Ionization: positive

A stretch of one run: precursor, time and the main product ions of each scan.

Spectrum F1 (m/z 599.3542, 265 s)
Mass | Abund
---: | ---:
99.080 | 82
101.061 | 77
133.085 | 151
199.132 | 324
239.163 | 148
339.256 | 82
508.285 | 67
509.282 | 73
561.336 | 125
596.343 | 447
596.862 | 85
597.326 | 247
597.834 | 74
599.351 | 999

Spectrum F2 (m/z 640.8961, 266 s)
Mass | Abund
---: | ---:
89.058 | 374
133.088 | 984
149.096 | 431
197.120 | 395
199.134 | 999
239.164 | 948
544.315 | 711
564.836 | 532
614.872 | 510
637.329 | 639
637.394 | 546
637.854 | 417
639.302 | 812
639.336 | 539

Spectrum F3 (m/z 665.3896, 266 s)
Mass | Abund
---: | ---:
89.059 | 49
133.087 | 96
177.105 | 42
199.134 | 68
239.158 | 57
566.328 | 68
566.832 | 43
586.341 | 70
586.843 | 62
662.381 | 256
662.889 | 155
663.379 | 238
663.888 | 65
665.391 | 999

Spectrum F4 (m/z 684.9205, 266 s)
Mass | Abund
---: | ---:
89.057 | 563
133.086 | 804
157.082 | 655
199.132 | 931
239.170 | 965
339.249 | 643
349.195 | 643
596.318 | 873
625.351 | 586
658.897 | 999
675.391 | 574
681.380 | 724
682.382 | 793
683.356 | 793

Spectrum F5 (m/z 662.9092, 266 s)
Mass | Abund
---: | ---:
89.059 | 415
133.086 | 609
177.118 | 459
199.133 | 999
239.159 | 478
321.230 | 421
339.248 | 534
498.809 | 383
586.349 | 446
632.350 | 402
636.391 | 660
645.381 | 433
659.385 | 408
661.390 | 861

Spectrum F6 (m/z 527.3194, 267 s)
Mass | Abund
---: | ---:
81.071 | 49
87.044 | 55
144.079 | 40
188.114 | 41
189.135 | 39
215.128 | 43
225.066 | 39
372.204 | 39
448.238 | 39
514.305 | 42
524.291 | 53
524.614 | 39
525.272 | 105
527.319 | 999

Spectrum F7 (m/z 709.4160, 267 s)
Mass | Abund
---: | ---:
89.060 | 36
123.081 | 36
133.082 | 46
199.131 | 60
239.165 | 57
610.853 | 64
630.368 | 58
630.876 | 54
680.915 | 45
702.921 | 36
706.408 | 209
706.919 | 139
707.425 | 168
709.415 | 999

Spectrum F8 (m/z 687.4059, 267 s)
Mass | Abund
---: | ---:
89.059 | 49
133.081 | 57
199.134 | 63
215.131 | 46
277.218 | 63
321.244 | 54
522.317 | 51
588.352 | 53
588.842 | 48
608.343 | 53
684.391 | 351
684.899 | 287
685.372 | 171
687.402 | 999

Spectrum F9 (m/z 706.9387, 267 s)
Mass | Abund
---: | ---:
133.086 | 999
184.075 | 676
239.164 | 845
327.155 | 423
397.249 | 407
618.364 | 361
630.884 | 400
650.873 | 400
680.926 | 361
704.403 | 884
704.452 | 646
704.955 | 392
705.379 | 838
705.436 | 684

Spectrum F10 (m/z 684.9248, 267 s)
Mass | Abund
---: | ---:
133.085 | 508
199.135 | 708
215.132 | 675
239.162 | 658
321.233 | 616
339.255 | 675
437.234 | 533
588.341 | 641
608.357 | 708
681.349 | 508
681.416 | 491
682.367 | 508
682.416 | 500
683.357 | 999

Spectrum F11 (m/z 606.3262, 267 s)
Mass | Abund
---: | ---:
89.061 | 131
133.084 | 157
201.110 | 288
215.131 | 210
227.132 | 112
239.165 | 106
245.144 | 162
569.332 | 111
586.326 | 252
603.300 | 150
603.375 | 266
604.344 | 145
604.372 | 106
606.320 | 999

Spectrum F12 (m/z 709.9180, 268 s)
Mass | Abund
---: | ---:
89.063 | 190
199.134 | 160
215.125 | 187
239.166 | 307
322.246 | 144
630.870 | 198
706.403 | 328
706.927 | 157
707.438 | 250
707.476 | 258
707.907 | 190
708.374 | 155
708.404 | 214
709.919 | 999
